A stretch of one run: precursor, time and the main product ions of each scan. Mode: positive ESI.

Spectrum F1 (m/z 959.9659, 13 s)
> 175.991, 18
> 247.930, 18
> 335.906, 13
> 350.923, 19
> 444.833, 14
> 713.962, 22
> 717.766, 13
> 826.008, 18
> 957.993, 53
> 959.961, 100

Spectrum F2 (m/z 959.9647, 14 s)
> 217.077, 12
> 348.975, 8
> 350.962, 6
> 356.932, 7
> 371.323, 8
> 441.451, 8
> 447.153, 7
> 677.992, 7
> 958.002, 14
> 959.971, 100

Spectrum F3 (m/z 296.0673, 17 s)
> 119.038, 27
> 132.077, 33
> 152.030, 23
> 169.987, 100
> 170.035, 41
> 171.980, 35
> 184.015, 43
> 186.018, 35
> 249.041, 31
> 296.064, 36

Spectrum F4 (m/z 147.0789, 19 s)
> 84.047, 100
> 84.083, 19
> 85.032, 4
> 87.046, 9
> 101.068, 2
> 102.057, 6
> 118.036, 3
> 130.053, 12
> 130.089, 3
> 137.047, 3

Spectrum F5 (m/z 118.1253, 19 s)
> 76.041, 3
> 87.000, 3
> 91.097, 3
> 100.116, 54
> 101.050, 2
> 105.000, 3
> 118.126, 100

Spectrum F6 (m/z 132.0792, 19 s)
> 86.074, 3
> 86.098, 4
> 86.996, 1
> 87.058, 14
> 87.082, 8
> 90.058, 100
> 91.062, 3
> 114.068, 8
> 115.052, 3
> 132.079, 80

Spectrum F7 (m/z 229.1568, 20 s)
> 96.084, 13
> 114.057, 5
> 114.094, 4
> 116.071, 3
> 124.079, 6
> 142.089, 54
> 143.093, 2
> 166.005, 2
> 184.013, 4
> 229.157, 100

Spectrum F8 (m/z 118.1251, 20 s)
> 100.115, 93
> 105.003, 13
> 118.126, 100

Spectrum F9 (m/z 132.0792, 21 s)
> 86.063, 2
> 86.099, 7
> 87.058, 14
> 87.082, 9
> 90.058, 100
> 91.061, 2
> 114.068, 6
> 132.079, 71

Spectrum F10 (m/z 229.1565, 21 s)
> 96.084, 10
> 98.064, 5
> 114.054, 5
> 114.093, 4
> 142.089, 73
> 143.093, 10
> 174.988, 10
> 184.013, 4
> 201.003, 5
> 229.157, 100

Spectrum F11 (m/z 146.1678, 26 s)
> 84.046, 100
> 84.083, 61
> 85.089, 13
> 95.058, 8
> 102.060, 17
> 106.006, 16
> 112.116, 72
> 129.141, 20
> 130.045, 11
> 146.164, 11

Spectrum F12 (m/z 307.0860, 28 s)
> 76.023, 40
> 80.052, 14
> 84.047, 100
> 109.078, 16
> 130.051, 32
> 131.045, 17
> 142.052, 13
> 155.077, 17
> 231.043, 19
> 235.023, 17

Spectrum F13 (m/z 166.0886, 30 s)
> 84.963, 24
> 91.057, 7
> 93.072, 12
> 95.052, 18
> 102.975, 9
> 103.056, 32
> 105.048, 13
> 107.052, 7
> 120.083, 100
> 125.988, 3

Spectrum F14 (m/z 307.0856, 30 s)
> 76.023, 22
> 80.054, 15
> 84.047, 100
> 85.044, 19
> 86.012, 14
> 130.053, 14
> 131.049, 24
> 185.038, 13
> 231.048, 20
> 235.020, 14

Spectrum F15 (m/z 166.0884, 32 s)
> 77.041, 3
> 79.057, 4
> 84.962, 12
> 91.056, 6
> 95.051, 11
> 103.057, 42
> 105.046, 8
> 120.084, 100
> 120.982, 3
> 121.086, 10

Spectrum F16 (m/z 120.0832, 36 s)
> 77.042, 11
> 90.950, 6
> 91.056, 44
> 93.068, 7
> 95.051, 11
> 96.047, 6
> 102.971, 12
> 103.058, 100
> 105.047, 19
> 120.083, 40

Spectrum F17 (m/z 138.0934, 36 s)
> 82.042, 25
> 92.026, 11
> 92.059, 9
> 93.023, 32
> 94.042, 34
> 105.048, 39
> 110.038, 100
> 119.040, 38
> 120.043, 12
> 121.064, 32

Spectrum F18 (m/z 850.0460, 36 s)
> 175.992, 6
> 243.938, 7
> 245.939, 18
> 319.942, 9
> 431.958, 7
> 543.971, 5
> 675.985, 19
> 807.997, 100
> 808.997, 17
> 850.046, 9

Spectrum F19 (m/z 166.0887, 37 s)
> 79.057, 8
> 84.963, 10
> 91.056, 7
> 93.072, 7
> 102.049, 2
> 103.056, 37
> 104.059, 4
> 105.046, 3
> 120.083, 100
> 121.087, 7

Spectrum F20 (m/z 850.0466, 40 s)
> 245.943, 10
> 247.936, 12
> 266.930, 11
> 299.931, 9
> 317.936, 11
> 451.953, 12
> 675.978, 11
> 808.003, 100
> 809.009, 21
> 850.042, 11

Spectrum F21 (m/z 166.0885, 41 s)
> 79.057, 6
> 84.962, 10
> 91.058, 5
> 93.072, 7
> 103.057, 33
> 105.044, 4
> 120.083, 100
> 121.085, 11
> 131.051, 3
> 166.088, 3

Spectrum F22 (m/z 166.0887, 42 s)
> 79.056, 8
> 84.963, 12
> 91.055, 4
> 93.072, 6
> 103.057, 44
> 104.061, 6
> 105.048, 6
> 107.052, 4
> 120.083, 100
> 121.087, 14

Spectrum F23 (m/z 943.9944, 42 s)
> 136.067, 16
> 137.047, 29
> 191.144, 11
> 203.972, 10
> 290.974, 10
> 330.925, 14
> 521.776, 14
> 731.907, 12
> 941.454, 12
> 943.995, 100

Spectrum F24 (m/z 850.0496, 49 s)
> 245.936, 14
> 319.936, 8
> 359.940, 8
> 431.949, 10
> 523.952, 8
> 563.972, 12
> 675.983, 36
> 808.002, 100
> 808.993, 17
> 850.048, 7

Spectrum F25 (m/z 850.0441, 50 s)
> 90.017, 6
> 153.991, 8
> 245.937, 12
> 319.937, 11
> 451.956, 7
> 563.975, 11
> 675.983, 12
> 676.978, 7
> 808.002, 100
> 809.001, 11

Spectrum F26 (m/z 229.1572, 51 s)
> 85.031, 5
> 96.084, 12
> 97.090, 7
> 114.973, 19
> 118.946, 6
> 122.970, 5
> 142.089, 48
> 143.090, 4
> 167.024, 4
> 229.159, 100

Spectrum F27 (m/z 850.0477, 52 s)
> 92.033, 7
> 175.988, 11
> 230.933, 11
> 243.941, 8
> 245.937, 26
> 359.962, 9
> 675.984, 22
> 695.995, 7
> 808.001, 100
> 809.001, 20

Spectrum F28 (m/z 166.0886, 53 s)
> 79.057, 12
> 84.963, 6
> 91.056, 2
> 93.072, 3
> 103.057, 28
> 105.047, 4
> 105.073, 2
> 107.054, 4
> 120.084, 100
> 121.086, 7

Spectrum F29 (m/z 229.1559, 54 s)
> 92.959, 9
> 96.083, 22
> 114.058, 16
> 116.074, 9
> 124.078, 12
> 142.088, 83
> 143.091, 11
> 155.002, 14
> 183.155, 9
> 229.157, 100

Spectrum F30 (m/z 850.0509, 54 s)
> 155.006, 5
> 245.937, 11
> 248.917, 7
> 299.929, 7
> 563.974, 9
> 655.973, 6
> 675.989, 12
> 807.997, 100
> 809.000, 20
> 850.051, 8

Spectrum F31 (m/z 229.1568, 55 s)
> 74.955, 8
> 84.045, 6
> 96.083, 9
> 97.975, 6
> 118.947, 6
> 119.950, 9
> 136.955, 7
> 142.089, 71
> 143.090, 11
> 229.157, 100

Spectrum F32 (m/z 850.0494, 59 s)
> 174.002, 8
> 245.938, 13
> 299.923, 10
> 319.936, 9
> 523.949, 10
> 543.962, 23
> 655.978, 9
> 675.971, 24
> 808.004, 100
> 809.000, 51

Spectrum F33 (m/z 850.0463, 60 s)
> 175.990, 11
> 245.942, 22
> 299.924, 9
> 317.934, 10
> 319.933, 10
> 655.978, 10
> 675.964, 16
> 808.001, 100
> 809.009, 12
> 850.041, 13

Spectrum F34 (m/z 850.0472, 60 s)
> 175.992, 7
> 236.968, 6
> 237.956, 6
> 245.936, 11
> 246.921, 8
> 266.929, 7
> 563.968, 8
> 675.992, 7
> 808.000, 100
> 808.999, 32

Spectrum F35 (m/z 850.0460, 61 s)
> 92.032, 9
> 175.990, 15
> 246.917, 14
> 266.926, 9
> 563.964, 12
> 655.975, 10
> 675.970, 16
> 808.002, 100
> 809.002, 21
> 850.050, 11

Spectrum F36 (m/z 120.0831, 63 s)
> 77.041, 11
> 91.058, 22
> 93.059, 3
> 93.071, 9
> 94.068, 4
> 102.089, 4
> 103.056, 100
> 104.059, 3
> 105.049, 18
> 120.083, 68

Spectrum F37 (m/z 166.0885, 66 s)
> 79.056, 11
> 84.963, 12
> 91.057, 5
> 93.072, 3
> 103.057, 44
> 105.047, 5
> 107.050, 4
> 120.083, 100
> 121.086, 4
> 131.052, 3

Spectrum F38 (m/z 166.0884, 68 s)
> 84.963, 12
> 91.054, 2
> 93.074, 7
> 102.976, 5
> 103.057, 24
> 105.046, 5
> 120.084, 100
> 121.086, 8
> 138.993, 3
> 166.089, 3

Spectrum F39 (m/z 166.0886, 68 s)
> 79.056, 9
> 84.962, 32
> 85.969, 4
> 94.068, 4
> 102.970, 5
> 103.057, 36
> 104.063, 11
> 107.055, 4
> 120.083, 100
> 121.084, 11

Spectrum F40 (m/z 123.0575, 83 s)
> 78.036, 3
> 80.053, 36
> 96.047, 11
> 97.010, 2
> 99.004, 3
> 105.045, 2
> 106.028, 2
> 123.057, 100

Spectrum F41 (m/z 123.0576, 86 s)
> 78.038, 18
> 78.997, 6
> 80.053, 50
> 96.049, 23
> 123.058, 100

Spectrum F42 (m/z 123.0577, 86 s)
> 80.053, 44
> 81.057, 11
> 96.042, 5
> 97.011, 5
> 105.050, 6
> 123.058, 100

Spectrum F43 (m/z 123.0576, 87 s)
> 78.037, 13
> 80.052, 90
> 95.058, 8
> 96.046, 15
> 123.058, 100

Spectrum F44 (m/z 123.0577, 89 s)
> 78.037, 7
> 80.052, 84
> 81.053, 3
> 96.047, 19
> 123.057, 100

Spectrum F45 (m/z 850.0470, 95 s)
> 245.942, 18
> 248.920, 9
> 299.924, 12
> 319.938, 11
> 324.933, 8
> 563.965, 10
> 583.968, 8
> 675.983, 16
> 807.999, 100
> 809.009, 19

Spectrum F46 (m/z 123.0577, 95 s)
> 78.031, 4
> 80.052, 58
> 96.047, 44
> 106.027, 4
> 123.057, 100

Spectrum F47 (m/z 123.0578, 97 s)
> 78.038, 11
> 80.052, 70
> 81.055, 4
> 95.087, 4
> 96.029, 5
> 96.049, 5
> 96.930, 2
> 97.011, 5
> 98.054, 3
> 123.058, 100

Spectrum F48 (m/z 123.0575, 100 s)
> 78.040, 3
> 80.053, 81
> 80.074, 5
> 81.055, 4
> 95.053, 4
> 96.049, 15
> 123.057, 100

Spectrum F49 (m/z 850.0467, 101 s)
> 175.988, 9
> 182.971, 8
> 185.951, 6
> 232.922, 8
> 245.940, 17
> 543.956, 14
> 563.961, 6
> 675.984, 12
> 808.000, 100
> 809.003, 18

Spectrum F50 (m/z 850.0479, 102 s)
> 175.988, 5
> 245.939, 18
> 246.923, 6
> 248.918, 7
> 451.947, 7
> 543.966, 6
> 675.984, 14
> 808.003, 100
> 809.003, 7
> 850.052, 9

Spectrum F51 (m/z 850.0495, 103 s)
> 175.989, 10
> 236.957, 9
> 245.932, 11
> 299.927, 15
> 431.947, 10
> 451.953, 9
> 675.981, 16
> 693.995, 12
> 808.001, 100
> 809.009, 18

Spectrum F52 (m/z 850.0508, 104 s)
> 245.941, 13
> 451.958, 9
> 543.960, 5
> 655.984, 8
> 675.991, 7
> 695.980, 9
> 807.940, 6
> 808.003, 100
> 809.021, 11
> 850.045, 8

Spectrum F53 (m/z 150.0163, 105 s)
> 84.962, 100
> 97.010, 29
> 99.009, 11
> 107.004, 9
> 116.999, 4
> 123.023, 12
> 127.001, 11
> 132.004, 13

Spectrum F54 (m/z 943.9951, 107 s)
> 437.792, 7
> 478.790, 7
> 531.697, 8
> 533.415, 11
> 537.778, 10
> 554.324, 6
> 574.800, 6
> 602.723, 8
> 722.806, 6
> 943.996, 100

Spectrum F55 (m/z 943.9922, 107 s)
> 363.221, 10
> 467.717, 7
> 493.604, 10
> 532.779, 8
> 536.750, 11
> 549.944, 11
> 592.811, 8
> 614.323, 10
> 686.312, 9
> 943.994, 100

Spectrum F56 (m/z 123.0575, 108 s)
> 78.035, 7
> 79.040, 4
> 80.053, 96
> 84.961, 5
> 95.042, 8
> 96.048, 24
> 106.030, 5
> 123.057, 100

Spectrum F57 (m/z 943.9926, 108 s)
> 113.114, 12
> 136.064, 10
> 249.902, 8
> 293.147, 9
> 330.053, 7
> 367.912, 10
> 490.504, 8
> 662.089, 7
> 736.884, 8
> 943.988, 100

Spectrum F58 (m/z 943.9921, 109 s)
> 305.977, 7
> 317.030, 10
> 340.371, 16
> 529.036, 8
> 564.839, 8
> 565.978, 13
> 623.216, 8
> 745.871, 12
> 870.533, 10
> 943.989, 100

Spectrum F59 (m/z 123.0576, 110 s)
> 78.040, 8
> 80.053, 81
> 92.095, 5
> 96.047, 31
> 123.058, 100

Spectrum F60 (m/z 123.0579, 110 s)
> 78.036, 9
> 79.043, 7
> 80.052, 66
> 96.047, 11
> 123.058, 100

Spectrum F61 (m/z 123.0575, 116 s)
> 78.038, 22
> 79.059, 7
> 80.052, 100
> 96.046, 42
> 123.058, 89

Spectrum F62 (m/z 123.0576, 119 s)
> 79.053, 4
> 80.052, 89
> 81.053, 3
> 81.092, 1
> 96.049, 13
> 97.008, 2
> 106.032, 3
> 123.058, 100

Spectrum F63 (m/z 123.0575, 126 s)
> 78.035, 11
> 80.053, 64
> 96.047, 19
> 106.031, 4
> 123.058, 100

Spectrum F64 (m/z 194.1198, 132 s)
> 82.067, 3
> 84.084, 21
> 95.051, 3
> 96.084, 3
> 105.047, 4
> 107.051, 80
> 108.056, 7
> 135.046, 100
> 177.145, 3
> 194.120, 20

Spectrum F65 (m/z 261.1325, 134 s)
> 84.086, 51
> 86.099, 33
> 93.075, 23
> 108.093, 18
> 111.095, 18
> 113.040, 17
> 125.987, 24
> 129.104, 32
> 245.094, 28
> 261.133, 100

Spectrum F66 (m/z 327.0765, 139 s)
> 82.031, 9
> 108.069, 15
> 134.050, 100
> 175.075, 18
> 184.089, 17
> 228.084, 7
> 247.122, 49
> 248.124, 12
> 255.089, 8
> 273.089, 7

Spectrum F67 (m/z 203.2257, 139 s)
> 84.085, 69
> 95.020, 36
> 97.102, 12
> 112.113, 100
> 121.063, 13
> 125.059, 15
> 131.076, 14
> 135.093, 13
> 148.975, 20
> 159.089, 13

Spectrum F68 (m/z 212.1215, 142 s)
> 79.057, 21
> 93.076, 12
> 94.067, 60
> 105.050, 26
> 119.064, 100
> 120.070, 15
> 139.132, 11
> 177.046, 11
> 195.093, 21
> 212.124, 53

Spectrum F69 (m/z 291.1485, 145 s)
> 94.044, 18
> 108.058, 10
> 111.083, 11
> 119.036, 15
> 123.080, 14
> 133.077, 11
> 136.066, 88
> 137.048, 100
> 137.071, 12
> 148.088, 12

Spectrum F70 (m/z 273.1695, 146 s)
> 84.083, 28
> 95.055, 24
> 110.059, 20
> 111.047, 100
> 133.102, 20
> 139.111, 22
> 149.100, 24
> 168.115, 19
> 212.108, 20
> 273.168, 27

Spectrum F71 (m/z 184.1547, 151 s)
> 95.063, 13
> 95.088, 12
> 98.987, 12
> 102.092, 26
> 123.118, 19
> 124.125, 13
> 154.111, 26
> 156.141, 100
> 165.093, 15
> 184.153, 24

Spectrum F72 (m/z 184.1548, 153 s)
> 79.057, 21
> 81.075, 37
> 85.068, 33
> 95.093, 27
> 98.991, 20
> 108.064, 23
> 116.991, 22
> 125.006, 21
> 140.105, 21
> 156.143, 100

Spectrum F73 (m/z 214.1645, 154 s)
> 77.008, 26
> 79.023, 100
> 79.057, 23
> 81.073, 46
> 89.043, 20
> 93.039, 30
> 95.086, 31
> 99.016, 19
> 105.072, 19
> 137.100, 50

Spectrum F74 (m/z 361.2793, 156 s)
> 79.057, 4
> 85.031, 100
> 97.067, 4
> 105.046, 5
> 107.088, 4
> 123.082, 4
> 155.014, 4
> 171.017, 11
> 283.196, 3
> 361.278, 5

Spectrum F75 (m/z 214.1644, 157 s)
> 77.009, 13
> 79.024, 100
> 95.052, 11
> 95.085, 16
> 111.049, 11
> 117.074, 19
> 135.085, 24
> 149.136, 10
> 155.129, 12
> 191.147, 12

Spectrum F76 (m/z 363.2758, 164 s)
> 75.030, 11
> 119.090, 6
> 121.018, 25
> 137.012, 32
> 139.007, 10
> 153.005, 25
> 155.022, 42
> 156.021, 6
> 171.016, 100
> 172.016, 14

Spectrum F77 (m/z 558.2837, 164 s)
> 79.057, 19
> 86.099, 39
> 91.056, 33
> 105.046, 19
> 105.073, 25
> 119.087, 40
> 123.084, 27
> 125.003, 32
> 129.069, 20
> 184.075, 100

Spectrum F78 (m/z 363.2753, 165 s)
> 77.047, 8
> 119.089, 7
> 121.016, 16
> 137.011, 35
> 153.004, 18
> 155.021, 48
> 157.002, 18
> 171.016, 100
> 173.016, 9
> 251.153, 6

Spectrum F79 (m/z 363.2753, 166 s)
> 79.056, 11
> 95.091, 10
> 121.014, 21
> 137.009, 22
> 139.027, 10
> 153.006, 16
> 155.021, 40
> 156.999, 9
> 171.015, 100
> 172.018, 25

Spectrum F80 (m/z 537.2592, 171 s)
> 80.052, 10
> 85.030, 9
> 86.098, 8
> 91.056, 16
> 107.088, 30
> 119.089, 66
> 120.090, 16
> 123.058, 100
> 135.084, 19
> 184.075, 31

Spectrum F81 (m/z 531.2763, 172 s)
> 86.100, 21
> 105.049, 13
> 118.089, 24
> 119.088, 100
> 123.056, 15
> 123.084, 24
> 125.002, 32
> 135.085, 19
> 136.063, 19
> 184.077, 33

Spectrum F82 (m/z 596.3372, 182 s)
> 86.099, 36
> 87.103, 2
> 98.987, 5
> 104.110, 3
> 125.002, 35
> 143.013, 2
> 184.076, 100
> 185.080, 7
> 596.342, 6

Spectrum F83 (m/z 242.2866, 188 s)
> 91.056, 10
> 119.090, 6
> 127.114, 6
> 163.076, 9
> 172.088, 5
> 201.158, 10
> 242.285, 100

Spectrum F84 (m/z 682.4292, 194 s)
> 81.036, 4
> 86.099, 34
> 87.100, 2
> 98.987, 4
> 104.111, 4
> 125.002, 29
> 184.075, 100
> 185.078, 6
> 186.080, 3
> 341.309, 3

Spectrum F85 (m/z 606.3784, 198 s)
> 86.099, 40
> 98.987, 5
> 104.110, 3
> 109.067, 8
> 125.002, 39
> 184.075, 100
> 185.079, 7
> 225.115, 4
> 463.344, 11
> 604.367, 4

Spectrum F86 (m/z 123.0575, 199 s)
> 78.035, 13
> 80.052, 56
> 96.047, 15
> 123.058, 100

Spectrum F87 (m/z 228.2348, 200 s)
> 83.088, 9
> 88.078, 9
> 97.069, 15
> 116.107, 23
> 142.083, 10
> 144.142, 11
> 146.100, 10
> 156.095, 11
> 172.171, 10
> 228.236, 100

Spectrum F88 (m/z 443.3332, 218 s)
> 85.031, 12
> 98.985, 2
> 106.962, 2
> 109.104, 2
> 174.937, 2
> 208.076, 3
> 226.255, 2
> 310.300, 2
> 342.316, 2
> 443.335, 100

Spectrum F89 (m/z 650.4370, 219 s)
> 81.073, 3
> 86.099, 33
> 87.104, 2
> 95.088, 2
> 98.988, 3
> 125.002, 26
> 184.076, 100
> 185.077, 6
> 648.413, 2
> 650.433, 4

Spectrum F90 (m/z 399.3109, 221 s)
> 86.101, 18
> 91.058, 11
> 109.103, 14
> 129.021, 17
> 139.007, 8
> 184.078, 12
> 203.185, 8
> 215.024, 7
> 223.024, 7
> 399.310, 100

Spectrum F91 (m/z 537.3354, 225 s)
> 95.088, 11
> 104.110, 31
> 113.063, 6
> 125.003, 26
> 184.078, 23
> 238.168, 6
> 257.080, 6
> 263.126, 6
> 411.312, 6
> 537.332, 100

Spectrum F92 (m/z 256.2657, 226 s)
> 81.076, 2
> 83.088, 2
> 88.079, 11
> 93.051, 2
> 105.069, 2
> 116.112, 3
> 142.090, 3
> 200.205, 3
> 214.189, 2
> 256.266, 100

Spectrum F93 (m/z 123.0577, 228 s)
> 79.055, 5
> 80.053, 47
> 95.061, 4
> 96.047, 16
> 123.058, 100

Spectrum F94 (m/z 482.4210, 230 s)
> 83.090, 5
> 84.084, 5
> 85.031, 100
> 86.035, 4
> 125.002, 4
> 144.106, 4
> 181.025, 3
> 184.077, 6
> 480.394, 3
> 482.421, 33

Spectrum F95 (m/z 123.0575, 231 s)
> 78.037, 26
> 80.053, 37
> 123.058, 100

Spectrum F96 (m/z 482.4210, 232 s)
> 81.069, 2
> 85.031, 100
> 86.035, 7
> 86.100, 3
> 89.060, 2
> 144.105, 10
> 321.314, 3
> 353.269, 3
> 423.348, 2
> 482.421, 44

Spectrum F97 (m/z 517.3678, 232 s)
> 83.088, 25
> 86.099, 39
> 102.040, 46
> 132.053, 25
> 149.079, 97
> 184.072, 43
> 239.240, 36
> 261.128, 26
> 310.279, 37
> 387.306, 100

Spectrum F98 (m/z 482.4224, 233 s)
> 85.031, 100
> 86.037, 5
> 89.063, 4
> 98.987, 5
> 144.103, 10
> 184.074, 6
> 339.290, 3
> 341.306, 4
> 342.313, 3
> 482.423, 35

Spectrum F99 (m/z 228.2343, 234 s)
> 83.090, 10
> 84.083, 10
> 95.089, 3
> 118.970, 4
> 140.982, 4
> 155.163, 3
> 170.190, 4
> 172.005, 4
> 211.080, 4
> 228.234, 100

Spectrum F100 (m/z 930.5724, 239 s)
> 86.099, 15
> 104.110, 2
> 125.002, 12
> 184.076, 100
> 185.079, 6
> 930.573, 2

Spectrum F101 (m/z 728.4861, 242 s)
> 86.099, 35
> 98.987, 2
> 104.110, 3
> 125.002, 23
> 126.005, 1
> 143.013, 2
> 184.075, 100
> 185.079, 7
> 186.082, 1
> 728.488, 4

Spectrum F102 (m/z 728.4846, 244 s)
> 79.057, 3
> 83.089, 2
> 86.099, 29
> 87.105, 3
> 98.988, 2
> 104.109, 2
> 125.002, 18
> 184.075, 100
> 185.079, 3
> 728.487, 5

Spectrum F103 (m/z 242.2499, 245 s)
> 84.084, 11
> 85.104, 7
> 95.083, 7
> 113.017, 6
> 129.049, 6
> 139.112, 7
> 155.084, 6
> 157.147, 6
> 191.090, 5
> 242.251, 100

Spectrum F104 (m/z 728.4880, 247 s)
> 81.073, 1
> 86.099, 30
> 91.057, 2
> 93.071, 1
> 98.989, 1
> 104.111, 2
> 125.003, 22
> 184.075, 100
> 185.078, 5
> 728.493, 4

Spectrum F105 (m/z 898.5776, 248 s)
> 86.099, 18
> 104.109, 2
> 125.002, 15
> 184.076, 100
> 185.078, 6
> 896.570, 1
> 898.577, 1

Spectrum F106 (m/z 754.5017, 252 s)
> 86.099, 21
> 87.102, 1
> 104.110, 2
> 125.001, 16
> 143.012, 2
> 184.075, 100
> 185.078, 6
> 754.501, 3

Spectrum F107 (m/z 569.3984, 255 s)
> 81.072, 31
> 86.099, 48
> 95.089, 27
> 125.001, 26
> 184.075, 100
> 291.268, 24
> 362.306, 14
> 439.338, 22
> 551.391, 16
> 567.380, 17

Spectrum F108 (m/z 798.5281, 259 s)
> 79.057, 2
> 81.073, 2
> 86.099, 20
> 87.104, 2
> 91.058, 2
> 93.073, 2
> 125.003, 20
> 184.076, 100
> 185.078, 5
> 654.553, 2

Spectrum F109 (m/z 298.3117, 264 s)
> 83.089, 22
> 85.069, 10
> 86.061, 13
> 87.070, 11
> 95.101, 13
> 104.061, 10
> 108.054, 9
> 159.058, 9
> 256.267, 91
> 298.314, 100

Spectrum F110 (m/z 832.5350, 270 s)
> 81.073, 3
> 86.099, 23
> 93.073, 2
> 95.089, 3
> 104.110, 2
> 105.073, 2
> 125.003, 16
> 184.076, 100
> 185.080, 5
> 341.307, 3

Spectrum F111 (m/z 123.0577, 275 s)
> 80.052, 67
> 96.045, 15
> 106.035, 13
> 123.058, 100

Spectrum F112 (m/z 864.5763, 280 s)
> 86.099, 16
> 104.110, 2
> 125.002, 14
> 146.985, 1
> 184.076, 100
> 185.079, 5
> 186.078, 1
> 864.568, 1

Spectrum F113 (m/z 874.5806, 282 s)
> 86.099, 17
> 87.103, 1
> 104.110, 1
> 125.002, 12
> 184.076, 100
> 185.078, 5
> 874.584, 1

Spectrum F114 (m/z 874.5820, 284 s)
> 86.099, 15
> 87.102, 1
> 98.987, 1
> 104.111, 1
> 125.003, 14
> 184.076, 100
> 185.078, 5
> 874.582, 2

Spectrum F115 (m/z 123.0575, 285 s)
> 80.053, 60
> 81.045, 3
> 83.064, 7
> 96.044, 22
> 105.050, 11
> 123.060, 100

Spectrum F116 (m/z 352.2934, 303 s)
> 81.060, 16
> 82.067, 35
> 86.098, 55
> 95.075, 11
> 96.083, 15
> 98.986, 53
> 125.002, 81
> 184.074, 100
> 264.271, 45
> 265.274, 13

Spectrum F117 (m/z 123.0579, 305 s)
> 78.035, 23
> 80.053, 68
> 96.048, 21
> 106.030, 11
> 123.058, 100

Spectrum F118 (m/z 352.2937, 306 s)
> 81.070, 9
> 82.068, 30
> 86.099, 100
> 87.101, 9
> 98.985, 27
> 104.111, 7
> 125.002, 72
> 184.076, 70
> 185.076, 10
> 264.270, 40

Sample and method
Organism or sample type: Mus musculus
Acquired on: maXis
This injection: health: chronic Trypanosoma cruzi infection (Chagas disease); material: heart tissue
Data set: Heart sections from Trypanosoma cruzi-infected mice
